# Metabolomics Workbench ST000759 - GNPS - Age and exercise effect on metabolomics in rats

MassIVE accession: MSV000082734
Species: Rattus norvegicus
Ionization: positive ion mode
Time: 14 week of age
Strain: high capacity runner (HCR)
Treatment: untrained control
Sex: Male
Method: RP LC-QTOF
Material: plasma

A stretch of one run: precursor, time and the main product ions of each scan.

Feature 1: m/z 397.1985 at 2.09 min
strong (>30%): 119.0865 397.2002
medium (5-30%): 263.1261 335.2951 352.3200 380.3347
weak (<5%): 91.0578 115.0549 133.0659 134.0921 135.0803 157.0995 207.1065 216.9477 263.1396 296.1902 315.1677 337.2352

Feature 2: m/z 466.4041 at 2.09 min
strong (>30%): 466.4069
medium (5-30%): 239.1503 448.3086
weak (<5%): 88.1144 177.1107 255.2354 259.0072 284.1806 293.3008 326.9651 393.0919 405.2851 406.1915 413.3524 421.3550 423.2868 449.1436 449.3353

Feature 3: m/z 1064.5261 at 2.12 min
strong (>30%): 576.3229
medium (5-30%): 531.2743 533.3372 1064.5327
weak (<5%): 532.3335

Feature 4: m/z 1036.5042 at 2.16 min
strong (>30%): 531.2720 548.2983 1036.5059
medium (5-30%): 397.1992 547.2663
weak (<5%): 119.0860 411.1796

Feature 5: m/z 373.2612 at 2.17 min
strong (>30%): 295.1930
medium (5-30%): 283.2627 284.2696 338.3127 355.2080 355.2499 356.1068 356.2741 373.2566
weak (<5%): 246.2463 264.2278 313.2041 314.9211 338.2761 338.2905

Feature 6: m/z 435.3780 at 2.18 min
strong (>30%): 435.3793
medium (5-30%): 59.0631 228.9999 379.0969
weak (<5%): 128.9522 183.0390 244.9958 305.1564 322.0334 323.0287 323.2250 352.1374 352.1939 352.2078 375.2105 377.1963 417.3452 418.2294

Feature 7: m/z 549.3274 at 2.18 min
strong (>30%): 119.0863 532.2747
medium (5-30%): 120.0895 133.0650 263.1280 264.1310 377.0885 398.2027 412.1809 489.2128
weak (<5%): 134.0689 307.1171 397.1987

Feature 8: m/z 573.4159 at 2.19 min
strong (>30%): 573.4141
medium (5-30%): 453.1800 513.2065 543.3384
weak (<5%): 256.9644 317.1835 456.1325 457.1375 487.2730 512.1826 513.2338 514.2983 532.1760 546.3514 554.3525 555.4364

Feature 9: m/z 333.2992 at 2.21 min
strong (>30%): 151.0970 250.1104
medium (5-30%): 89.0589 98.9872 107.0717 149.0759 254.9911 316.1320 316.1935

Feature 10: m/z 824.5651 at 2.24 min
strong (>30%): 546.3497 824.5668
medium (5-30%): 465.2335 487.2784 568.3361

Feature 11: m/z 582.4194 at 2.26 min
strong (>30%): 524.3693
medium (5-30%): 184.0734 506.3591 582.4222

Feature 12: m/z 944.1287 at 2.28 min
strong (>30%): 546.3506 944.1320
medium (5-30%): 487.2789 816.0090
weak (<5%): 104.1079 530.3801 562.3042 562.3312 786.4766 801.4034 815.5155 816.0492 901.4505 901.4734

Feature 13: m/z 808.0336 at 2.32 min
strong (>30%): 546.3499
medium (5-30%): 487.2771 808.0295

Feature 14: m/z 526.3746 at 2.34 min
strong (>30%): 526.3737
medium (5-30%): 104.1078 184.0733 185.0761 186.0772 508.3641
weak (<5%): 86.0983 105.1113 124.9998 342.3071 343.3106 449.2906 506.3577 524.7017

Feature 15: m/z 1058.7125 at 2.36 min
strong (>30%): 1047.7297 1058.7135
medium (5-30%): 524.3688 546.3493

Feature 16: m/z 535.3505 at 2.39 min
strong (>30%): 487.2767 524.3685 535.3534
medium (5-30%): 104.1087 184.0716 490.3085 506.3592
weak (<5%): 341.3041 526.3481

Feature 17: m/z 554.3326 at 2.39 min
strong (>30%): 377.0905 433.1517 537.1921 554.3336
medium (5-30%): 321.0284 481.1325 496.3331 546.3495
weak (<5%): 104.1086 147.0227 503.2432

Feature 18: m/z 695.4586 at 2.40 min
strong (>30%): 554.3326 695.4600
medium (5-30%): 104.1083 605.1890 664.2703
weak (<5%): 262.0812 562.3179 580.5339

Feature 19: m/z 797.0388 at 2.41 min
strong (>30%): 524.3680 546.3497 797.0319
medium (5-30%): 487.2780 506.3582
weak (<5%): 104.1083 184.0726

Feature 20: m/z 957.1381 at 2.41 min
strong (>30%): 546.3508 957.1364
medium (5-30%): 487.2777 816.0123
weak (<5%): 104.1078 562.3152 760.3339 786.4808 901.4540

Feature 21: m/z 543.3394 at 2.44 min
strong (>30%): 543.3425
medium (5-30%): 104.1085 506.3585 513.8058
weak (<5%): 86.0970 162.9461 184.0720 240.1006 323.2306 341.3036 447.2147 447.2974 459.2211 484.2557 503.2432 504.7994 506.2936 541.6115

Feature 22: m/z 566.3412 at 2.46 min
strong (>30%): 88.1143 102.1293 455.1372 507.2480 525.2055
medium (5-30%): 101.1094 104.1086 132.1391 184.0743 235.1471 237.1625 332.1518 495.4213 506.2526 506.2978 513.4360 531.4273 549.4423

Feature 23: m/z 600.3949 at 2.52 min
strong (>30%): 415.2534 600.4027
medium (5-30%): 89.0611 133.0860 177.1084 184.0734 221.1331 327.2077 371.2219 532.2828 559.1738 582.3770 583.4355
weak (<5%): 540.1332

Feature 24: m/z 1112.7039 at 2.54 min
strong (>30%): 546.3536 547.3525 1112.6991
medium (5-30%): 487.2811
weak (<5%): 488.2806 659.2863

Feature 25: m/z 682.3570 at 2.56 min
strong (>30%): 682.3594
medium (5-30%): 581.2404 637.3027
weak (<5%): 525.1790

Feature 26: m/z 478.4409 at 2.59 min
strong (>30%): 88.1139 478.4459

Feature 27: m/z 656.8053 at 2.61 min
strong (>30%): 581.2386 583.2457 637.3008 639.3070 656.8044
medium (5-30%): 525.1752 527.1842 582.2428 640.3129 654.3268
weak (<5%): 337.0224 526.1786 638.3077 648.2908

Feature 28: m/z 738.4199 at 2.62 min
strong (>30%): 738.4192
medium (5-30%): 102.1291 637.3016
weak (<5%): 100.1130 102.0923 581.2391

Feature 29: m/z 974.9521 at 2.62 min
strong (>30%): 637.3016 659.2840 974.9521
medium (5-30%): 581.2401 638.3041 639.3132 640.3114 654.3295
weak (<5%): 655.3373 966.4402

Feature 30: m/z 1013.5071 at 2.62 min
strong (>30%): 637.3002 736.4065 974.9266 1013.5148
medium (5-30%): 376.3194 377.3173 581.2403 654.3270 659.2842
weak (<5%): 893.2626

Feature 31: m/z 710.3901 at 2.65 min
strong (>30%): 710.3896
medium (5-30%): 74.0982 581.2408 637.3021
weak (<5%): 393.1002 525.1829 638.3035 650.3592 660.2988 693.2952 708.1346

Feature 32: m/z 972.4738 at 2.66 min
strong (>30%): 637.3023 654.3303
medium (5-30%): 581.2396 972.4771

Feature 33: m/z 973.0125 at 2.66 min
strong (>30%): 637.3033 638.3081 654.3297
medium (5-30%): 581.2425 582.2458 655.3338

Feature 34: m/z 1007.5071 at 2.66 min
strong (>30%): 637.3021 724.4053 1007.5154
medium (5-30%): 369.2967 370.2999 371.3059 581.2382 654.3297 947.5084
weak (<5%): 88.1128 659.2863 695.3573 737.2690

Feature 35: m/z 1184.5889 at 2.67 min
strong (>30%): 531.2723 1184.5894
medium (5-30%): 397.1999 548.2961 637.3049 654.3289

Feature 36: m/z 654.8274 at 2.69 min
strong (>30%): 581.2401 637.3024
medium (5-30%): 525.1768 582.2439 638.3070
weak (<5%): 337.0226 393.0854

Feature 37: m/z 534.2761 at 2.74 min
strong (>30%): 534.2793
medium (5-30%): 119.0867 120.0886
weak (<5%): 121.0913 133.0655 134.0658 264.1248 265.1316 309.1231 398.1993 399.2069 400.2114 413.1880 414.1787 414.1951 439.1301 475.3023 517.2360

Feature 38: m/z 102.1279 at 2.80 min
strong (>30%): 60.0480 60.0844 102.1296
weak (<5%): 58.0677

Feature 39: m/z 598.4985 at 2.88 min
strong (>30%): 581.4590
medium (5-30%): 59.0634 89.0613 133.0859 177.1130 299.2935 343.3189 371.2263 538.2856
weak (<5%): 221.1380 539.2545

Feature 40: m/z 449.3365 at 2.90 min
strong (>30%): 59.0641 449.3338
medium (5-30%): 348.2324 431.3544
weak (<5%): 88.1085 165.0503 236.1346 366.1688 389.2516

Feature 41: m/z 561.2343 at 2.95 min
strong (>30%): 561.2341
weak (<5%): 403.1613 438.9869 441.1942 456.9380 481.2261 499.1671 501.1151 501.2079 501.3098 502.2908 543.2063

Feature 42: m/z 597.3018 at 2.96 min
strong (>30%): 537.2808 597.3089
medium (5-30%): 219.1715 404.3554 455.1338
weak (<5%): 59.0642 123.0450 269.1387 372.9404 403.1960 403.2177 403.3584 428.3483 508.3503 537.2047 544.3746 562.5018 580.4005

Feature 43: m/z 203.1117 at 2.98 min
strong (>30%): 82.9990 101.0103 143.0548
medium (5-30%): 101.9495 102.0915 128.9565 143.0212

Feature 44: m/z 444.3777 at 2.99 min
strong (>30%): 324.2265 444.3794
medium (5-30%): 59.0634 100.1131 310.2132 323.2245 325.3062 384.2472 384.2628 427.2940
weak (<5%): 165.0842 217.9595 315.1906 341.2234 342.2421 384.2318 384.2938 427.3723

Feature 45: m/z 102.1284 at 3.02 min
strong (>30%): 60.0481 60.0845 102.1292
weak (<5%): 57.0751 58.0691 74.0984

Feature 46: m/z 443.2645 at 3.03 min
strong (>30%): 323.2242
medium (5-30%): 309.2084 383.2462 443.2604

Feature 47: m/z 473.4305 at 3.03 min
strong (>30%): 59.0642 88.1132 413.2648 473.4265
medium (5-30%): 414.2746 420.3872
weak (<5%): 143.0670 327.2130 415.2757 420.2209

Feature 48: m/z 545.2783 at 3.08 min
strong (>30%): 229.0029 435.1688 545.2812
medium (5-30%): 119.0861 133.1029 183.0392 184.0706 379.1080 397.1931 425.2108 425.2470 485.2571 485.2745 486.2542
weak (<5%): 365.1448 367.2776 411.2079 425.3127

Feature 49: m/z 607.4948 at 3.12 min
strong (>30%): 323.2242 607.4916

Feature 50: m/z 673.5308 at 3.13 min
strong (>30%): 329.2410 673.5300
medium (5-30%): 367.2795 389.2604
weak (<5%): 613.4994

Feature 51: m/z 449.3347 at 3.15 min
strong (>30%): 59.0626 367.2810 389.2628 449.3340
medium (5-30%): 104.9909 243.0157 315.2265
weak (<5%): 117.0115 243.0235 417.1641

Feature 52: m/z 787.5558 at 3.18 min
strong (>30%): 443.2647 727.5366 787.5535
medium (5-30%): 309.2087 383.2465 401.2598 635.4849 653.5032 667.5173

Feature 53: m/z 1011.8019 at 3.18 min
strong (>30%): 667.5142 1011.8071
medium (5-30%): 727.5342
weak (<5%): 309.2067

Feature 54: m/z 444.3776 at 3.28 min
strong (>30%): 59.0634 444.3782
medium (5-30%): 324.2305
weak (<5%): 310.2108 315.1861 323.2252 324.2160 384.2615 427.2911

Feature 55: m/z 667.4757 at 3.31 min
strong (>30%): 88.1143 323.2214 522.2193 547.1750 552.4056 563.2812 580.3833 582.3221 605.3204 607.1884 607.2245 607.4922 649.2357 650.3391 650.3666
medium (5-30%): 88.0754 509.1633 607.2430

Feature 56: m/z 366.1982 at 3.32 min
strong (>30%): 88.1133 279.0916 366.1956
medium (5-30%): 201.0480 349.2188
weak (<5%): 84.0800 246.1022

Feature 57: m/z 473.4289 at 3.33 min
strong (>30%): 413.2662
medium (5-30%): 59.0638 88.1136 473.4240
weak (<5%): 301.1426 353.2292

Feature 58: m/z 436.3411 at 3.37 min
strong (>30%): 149.0227 391.2807 436.3372
medium (5-30%): 167.0329 279.1556
weak (<5%): 71.0880 113.1324 261.1510 419.3763

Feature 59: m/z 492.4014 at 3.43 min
strong (>30%): 102.1292 492.4008
medium (5-30%): 363.1710
weak (<5%): 419.2337 475.2961

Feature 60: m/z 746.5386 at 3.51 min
strong (>30%): 746.5378
medium (5-30%): 177.0902 413.2657
weak (<5%): 133.0635 184.0764 356.2929 356.3521 547.3144 684.2745 729.4337 744.1719
